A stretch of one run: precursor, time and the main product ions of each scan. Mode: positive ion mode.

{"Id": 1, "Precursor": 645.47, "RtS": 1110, "peaks": [[627.61,12],[585.60,100],[567.49,23],[531.54,9],[520.72,4],[513.39,17],[495.54,14],[477.49,6],[453.46,54],[435.51,48],[417.50,25],[413.55,2],[399.40,10],[381.32,3],[351.34,3],[253.28,2],[225.20,2]]}

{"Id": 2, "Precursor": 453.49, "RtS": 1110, "peaks": [[435.44,100],[425.56,5],[417.54,19],[407.44,4],[399.52,3],[383.49,6],[381.43,8],[365.45,10],[363.31,7],[351.39,3],[347.41,6],[345.45,4],[337.34,17],[333.53,3],[321.33,4],[319.33,8],[313.44,3],[309.32,4],[293.31,3],[291.28,3],[279.39,4],[271.20,18],[265.34,3],[257.28,3],[253.24,13],[235.18,4],[233.10,5],[229.34,4],[225.15,4],[215.17,3],[213.16,5],[209.21,3],[199.19,3],[183.18,7],[169.10,4],[145.11,4]]}

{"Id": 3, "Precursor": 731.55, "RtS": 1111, "peaks": [[713.73,21],[712.98,3],[687.58,15],[671.56,100],[669.63,3],[653.52,11],[635.56,3],[627.72,3],[513.63,5],[495.39,11],[477.51,9],[453.48,5],[435.45,26],[417.37,17],[399.52,3],[379.44,2],[219.03,3]]}

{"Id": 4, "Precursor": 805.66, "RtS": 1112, "peaks": [[787.59,27],[761.65,100],[745.76,3],[743.55,19],[719.63,3],[701.56,4]]}

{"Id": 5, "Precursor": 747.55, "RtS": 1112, "peaks": [[729.55,100],[727.68,2],[725.42,3],[721.35,3],[711.48,3],[707.59,2],[703.57,81],[701.54,11],[688.80,4],[687.57,28],[686.77,3],[685.61,30],[683.54,2],[669.53,7],[661.65,7],[643.63,10],[625.71,5],[623.48,2],[615.62,2],[529.56,6],[528.57,4],[511.54,10],[510.79,3],[493.54,6],[492.61,3],[451.52,10],[433.50,4],[415.53,2]]}

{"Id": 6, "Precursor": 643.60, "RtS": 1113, "peaks": [[643.62,31],[626.40,3],[625.59,100],[614.04,6],[607.53,4],[585.42,9],[584.63,7],[583.58,88],[571.52,5],[565.70,31],[563.77,3],[556.92,5],[555.45,3],[553.57,11],[539.51,7],[528.30,7],[527.32,7],[511.33,18],[493.61,50],[487.52,4],[475.35,3],[451.59,44],[433.47,24],[419.35,3],[415.33,11],[409.83,3],[397.34,10],[391.68,3],[377.34,5],[363.40,7],[361.60,5],[341.46,4],[303.60,3],[283.30,5],[255.20,5],[204.04,4]]}

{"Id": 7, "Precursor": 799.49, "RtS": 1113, "peaks": [[755.60,16],[739.56,100],[713.80,2],[695.73,77],[653.78,4],[635.62,10],[533.55,3],[491.50,4],[473.45,3]]}

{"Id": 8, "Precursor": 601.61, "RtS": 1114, "peaks": [[583.54,35],[565.59,7],[541.45,7],[469.47,100],[451.56,79],[435.44,9],[433.58,56],[423.44,8],[415.48,15],[397.41,5],[381.27,4],[377.39,4],[375.37,4],[353.52,7],[345.48,7],[343.31,3],[337.44,4],[335.36,11],[333.47,5],[317.39,7],[315.44,4],[311.48,3],[307.35,4],[299.12,3],[293.23,8],[289.42,3],[287.27,11],[281.47,5],[277.36,7],[275.29,7],[269.30,8],[251.24,15],[235.13,3],[227.25,5],[225.15,4],[209.11,4]]}

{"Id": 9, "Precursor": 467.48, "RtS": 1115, "peaks": [[449.42,100],[439.43,8],[431.56,38],[421.44,4],[413.41,7],[411.44,3],[403.43,2],[395.45,16],[393.41,3],[391.40,6],[379.49,4],[377.45,8],[375.51,2],[373.42,3],[367.38,2],[365.37,10],[363.40,3],[361.33,4],[355.32,3],[349.43,5],[345.45,2],[343.37,3],[338.40,3],[337.42,4],[335.42,3],[319.27,3],[317.27,3],[311.30,3],[309.29,2],[307.26,3],[293.42,3],[291.22,4],[289.24,3],[283.27,3],[265.30,3],[253.23,2]]}

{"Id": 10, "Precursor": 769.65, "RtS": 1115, "peaks": [[751.52,17],[725.53,68],[711.50,10],[709.62,20],[707.55,3],[701.62,3],[691.40,3],[683.53,13],[667.67,4],[665.64,32],[651.58,3],[647.66,2],[625.51,3],[607.55,7],[605.58,3],[551.47,100],[491.55,4]]}

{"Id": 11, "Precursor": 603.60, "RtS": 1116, "peaks": [[597.96,3],[585.43,40],[549.59,4],[493.58,4],[471.49,61],[470.44,6],[453.43,77],[435.51,100],[427.23,4],[417.46,15],[409.49,4],[403.40,9],[389.15,9],[379.38,6],[377.59,4],[375.38,4],[365.53,11],[363.30,6],[355.64,10],[337.53,7],[336.86,5],[333.24,4],[321.32,4],[319.51,4],[309.42,6],[289.30,31],[271.22,29],[269.37,6],[263.24,6],[255.20,5],[253.31,27],[249.17,4],[243.19,9],[209.11,6],[190.98,6],[183.13,5]]}

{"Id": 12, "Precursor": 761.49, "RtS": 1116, "peaks": [[743.55,100],[725.53,4],[723.18,2],[718.32,5],[717.49,47],[715.59,2],[710.53,2],[703.63,76],[701.58,40],[700.94,2],[699.69,12],[687.19,3],[683.59,6],[675.56,8],[657.67,8],[647.32,3],[645.45,3],[643.48,4],[641.55,2],[639.39,3],[627.83,3],[543.54,6],[525.52,7],[449.37,4],[435.60,5],[417.42,6],[404.80,3]]}

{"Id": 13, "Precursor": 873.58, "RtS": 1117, "peaks": [[855.65,87],[851.78,3],[837.62,33],[835.02,3],[829.68,91],[827.05,3],[815.51,7],[813.66,72],[812.99,8],[811.57,43],[797.54,23],[795.73,21],[793.69,7],[787.56,13],[785.65,61],[777.42,5],[769.73,28],[767.69,18],[755.39,4],[753.67,10],[751.62,8],[745.43,3],[743.60,6],[737.56,3],[733.77,3],[727.59,4],[725.62,24],[711.57,6],[709.69,4],[707.65,5],[665.54,3],[569.63,100],[551.55,30],[536.35,3],[509.60,15],[491.53,7]]}

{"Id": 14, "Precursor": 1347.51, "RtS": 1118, "peaks": [[1330.23,5],[1313.12,6],[1302.85,9],[1287.08,3],[1275.23,4],[1266.95,3],[1260.91,5],[1245.10,2],[1231.37,10],[1187.39,5],[1185.18,2],[1173.03,3],[1171.78,3],[1115.40,10],[931.65,2],[901.47,5],[884.87,4],[792.59,2],[758.91,3],[698.60,2],[686.73,52],[685.66,100],[684.57,67],[683.71,36],[626.42,2],[625.59,3],[623.91,14],[527.96,5],[469.42,2]]}

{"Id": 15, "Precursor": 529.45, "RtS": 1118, "peaks": [[511.40,64],[493.54,12],[487.78,13],[469.36,40],[451.45,100],[433.34,29],[415.52,12],[413.11,2],[397.44,16],[395.26,2],[379.42,11],[377.58,3],[285.41,3],[257.34,4],[177.13,2]]}

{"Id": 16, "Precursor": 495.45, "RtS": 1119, "peaks": [[477.41,11],[453.51,3],[437.50,3],[435.47,100],[417.40,23],[399.45,5],[381.45,6],[379.41,4],[365.38,2],[363.30,5],[361.47,2],[349.39,3],[337.35,3],[319.32,2],[309.44,2],[295.45,2],[253.32,9],[251.28,2],[201.16,4],[157.22,2]]}

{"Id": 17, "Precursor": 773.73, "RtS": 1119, "peaks": [[729.57,100],[713.58,12],[687.61,3],[669.62,24],[555.63,4],[537.62,5]]}

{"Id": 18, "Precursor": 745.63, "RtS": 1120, "peaks": [[727.59,32],[709.58,2],[701.54,100],[687.68,8],[685.57,39],[683.55,15],[667.54,3],[641.52,11],[527.51,54],[526.86,3],[509.51,17],[449.52,4]]}

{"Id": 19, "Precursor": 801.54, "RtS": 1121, "peaks": [[783.58,8],[769.61,5],[757.57,100],[741.60,27],[739.64,4],[715.59,5],[697.58,52],[685.61,5],[683.55,2],[669.62,3],[665.65,4],[637.69,6],[625.44,5],[583.64,51],[565.65,3],[523.59,7]]}

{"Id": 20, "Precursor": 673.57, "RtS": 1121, "peaks": [[655.69,24],[654.64,15],[641.66,8],[637.58,8],[629.59,35],[613.64,6],[585.58,12],[552.02,3],[511.52,4],[467.61,4],[455.55,27],[437.58,100],[427.46,3],[419.66,24],[409.52,8],[401.65,9],[391.61,3],[383.54,7],[367.64,8],[365.38,8],[353.49,4],[349.49,5],[347.49,5],[323.37,4],[321.41,6],[281.30,6],[279.05,4],[273.11,6],[255.28,17],[254.31,4],[239.15,5],[233.13,4],[225.29,4],[223.34,5],[219.04,11],[201.10,13]]}

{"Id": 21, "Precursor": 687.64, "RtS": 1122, "peaks": [[669.52,9],[651.59,3],[643.46,71],[627.59,100],[626.85,20],[625.58,8],[615.51,4],[573.64,3],[571.51,2],[555.62,3],[529.50,3],[469.59,4],[451.55,19],[433.55,10],[415.59,3],[397.33,3],[379.45,3]]}

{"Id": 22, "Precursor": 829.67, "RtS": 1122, "peaks": [[811.53,32],[785.64,100],[769.55,11],[767.59,15],[751.73,3],[743.78,2],[741.61,6],[725.59,14],[707.68,5],[611.66,2],[593.66,2],[525.54,4]]}

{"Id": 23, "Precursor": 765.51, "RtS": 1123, "peaks": [[765.50,9],[748.69,4],[747.67,28],[747.00,7],[745.17,6],[743.27,19],[742.14,5],[729.48,4],[721.57,83],[719.71,21],[707.43,4],[705.57,59],[701.93,5],[688.61,5],[683.63,61],[679.49,100],[669.70,4],[663.34,8],[661.50,5],[645.89,4],[639.61,38],[627.76,4],[623.64,8],[621.60,9],[619.60,9],[579.66,6],[567.39,4],[547.57,8],[529.31,24],[511.81,7],[491.77,3],[395.60,23],[392.90,5],[379.44,6],[285.34,11],[267.07,6]]}

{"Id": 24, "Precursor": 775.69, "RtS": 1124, "peaks": [[757.69,7],[731.58,100],[729.58,3],[715.62,11],[714.96,2],[713.67,2],[689.77,3],[671.66,16],[670.75,3],[669.61,2],[557.51,4],[539.33,5]]}

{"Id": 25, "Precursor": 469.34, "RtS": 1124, "peaks": [[451.52,100],[433.50,33],[423.51,3],[415.56,4],[411.42,4],[397.41,10],[393.44,4],[387.37,2],[381.58,5],[379.23,10],[377.46,3],[363.54,4],[361.45,2],[351.35,4],[347.48,2],[333.42,2],[321.36,2],[313.37,4],[311.26,4],[309.28,2],[295.47,3],[293.39,4],[285.31,20],[267.34,10],[255.15,3],[245.17,3],[197.15,3]]}

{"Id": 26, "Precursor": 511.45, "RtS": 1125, "peaks": [[493.44,35],[475.42,5],[469.48,6],[467.60,2],[453.72,2],[451.50,100],[433.56,40],[425.42,2],[423.55,3],[415.48,12],[407.42,2],[405.54,2],[397.53,8],[389.50,9],[387.49,3],[379.42,6],[377.61,4],[361.32,4],[337.54,2],[335.45,5],[333.27,4],[319.36,3],[309.34,3],[291.18,2],[285.15,4],[279.42,2],[269.24,3],[268.38,4],[267.30,17],[265.28,3],[241.28,2],[239.31,3],[227.25,7],[213.28,2],[185.05,2],[183.08,2]]}

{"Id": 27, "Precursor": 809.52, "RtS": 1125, "peaks": [[787.57,2],[765.52,100],[749.59,8],[723.53,59],[705.58,4],[683.66,17],[663.63,5],[623.63,4]]}

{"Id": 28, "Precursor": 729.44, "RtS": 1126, "peaks": [[711.62,14],[685.55,100],[669.47,14],[667.65,3],[651.52,3],[625.67,6],[511.29,4],[493.60,3],[433.62,2]]}

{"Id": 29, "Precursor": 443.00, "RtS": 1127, "peaks": [[443.12,3],[434.01,24],[425.39,8],[424.51,18],[415.43,8],[413.07,5],[407.47,100],[403.85,6],[400.26,8],[398.94,9],[397.49,4],[393.26,3],[386.75,3],[385.60,4],[383.29,27],[375.01,6],[371.22,5],[370.06,49],[368.97,45],[354.92,2],[353.51,4],[352.66,3],[326.76,9],[324.72,11],[323.47,34],[321.12,13],[317.06,5],[314.34,8],[310.23,2],[293.42,4],[292.16,2],[271.52,5],[268.85,5],[259.18,3],[257.08,19],[182.83,2]]}

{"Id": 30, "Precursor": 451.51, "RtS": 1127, "peaks": [[433.41,100],[423.57,4],[421.25,4],[415.45,23],[407.45,3],[405.46,6],[393.38,4],[391.50,4],[389.58,3],[387.53,3],[381.41,8],[379.25,12],[377.40,6],[363.46,5],[361.30,6],[355.32,4],[353.35,4],[351.16,6],[349.38,8],[343.33,3],[341.41,4],[335.45,4],[333.41,3],[323.38,3],[321.32,12],[317.24,3],[295.28,6],[293.22,8],[291.35,4],[267.24,13],[255.30,3],[253.22,5],[241.06,4],[239.29,5],[237.03,3],[183.12,3]]}

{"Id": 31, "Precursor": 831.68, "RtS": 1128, "peaks": [[813.55,26],[809.37,4],[788.19,2],[787.55,100],[771.57,19],[769.70,7],[745.56,19],[743.76,4],[727.56,20],[725.60,4],[703.71,3],[553.55,3],[527.64,5]]}

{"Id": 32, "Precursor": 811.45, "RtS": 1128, "peaks": [[793.79,5],[790.60,4],[789.17,18],[784.90,5],[768.25,2],[767.47,97],[765.63,4],[758.88,2],[751.66,23],[747.76,2],[746.77,4],[743.65,2],[725.60,100],[723.59,10],[707.65,10],[705.59,2],[686.29,3],[685.59,65],[683.78,4],[667.53,5],[665.34,10],[663.45,2],[643.70,19],[643.05,6],[635.63,5],[627.50,8],[625.73,6],[621.45,4],[593.56,3],[585.51,6],[507.51,3]]}

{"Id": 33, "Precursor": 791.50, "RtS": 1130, "peaks": [[773.62,30],[772.99,4],[771.79,2],[768.96,2],[747.70,100],[746.98,20],[745.67,4],[733.68,4],[731.42,9],[729.64,22],[705.59,42],[703.68,3],[687.76,10],[686.67,2],[673.67,2],[665.60,27],[573.72,2],[555.68,2]]}

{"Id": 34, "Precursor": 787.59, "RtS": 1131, "peaks": [[769.61,9],[743.65,100],[742.84,8],[727.59,32],[725.65,5],[701.68,4],[683.64,38],[682.98,4],[623.56,4],[569.61,19],[568.61,2],[551.53,10],[509.54,4],[491.56,3]]}

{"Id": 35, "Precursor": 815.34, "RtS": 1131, "peaks": [[797.66,21],[796.87,16],[793.08,3],[771.74,100],[771.04,13],[757.55,3],[755.45,30],[753.59,4],[737.55,8],[729.60,3],[727.67,17],[727.00,4],[711.57,22],[709.79,4],[699.64,3],[693.63,3],[683.62,2],[667.65,4],[597.59,35],[582.68,3],[493.41,4],[451.35,3],[433.52,4],[415.24,2]]}

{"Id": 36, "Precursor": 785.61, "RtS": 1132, "peaks": [[767.63,16],[741.54,100],[725.59,27],[723.57,11],[699.72,5],[681.64,37],[567.56,22],[549.60,5],[507.51,6]]}

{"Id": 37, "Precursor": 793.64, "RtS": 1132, "peaks": [[775.67,2],[771.67,3],[770.91,4],[749.50,28],[733.55,4],[707.67,100],[689.67,2],[684.67,3],[683.57,3],[667.68,86],[647.64,8],[607.62,4]]}

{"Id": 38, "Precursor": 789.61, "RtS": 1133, "peaks": [[771.74,40],[745.56,100],[729.68,8],[728.64,3],[727.63,31],[703.72,2],[685.69,10],[684.77,3],[571.56,5],[570.62,4],[553.69,4]]}

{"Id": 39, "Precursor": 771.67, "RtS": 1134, "peaks": [[753.56,100],[727.72,20],[726.79,9],[711.60,14],[709.67,17],[693.69,5],[667.69,8],[649.66,4],[553.64,4],[552.62,5],[535.61,3],[517.58,3]]}

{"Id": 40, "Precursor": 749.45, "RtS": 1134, "peaks": [[749.67,6],[731.47,55],[730.49,40],[705.62,20],[704.68,52],[703.82,11],[689.51,95],[688.48,22],[687.63,8],[686.67,21],[677.57,9],[671.52,100],[670.65,30],[663.20,7],[653.68,47],[635.54,5],[634.47,13],[633.58,5],[617.64,51],[599.52,7],[513.55,14],[495.65,10],[495.05,8],[489.45,13],[453.56,56],[452.95,9],[435.46,74],[417.41,45],[399.40,28],[381.53,31],[379.42,7],[367.29,10],[363.34,13],[345.34,6],[311.37,7],[253.31,14]]}

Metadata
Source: Actaea racemosa
Instrument: LTQ XL
Sample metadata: material: seed extract
Dataset: Analysis of botanicals and botanical supplements by LC-MS/MS-based molecular networking: approaches for annotating plant metabolites and authentication
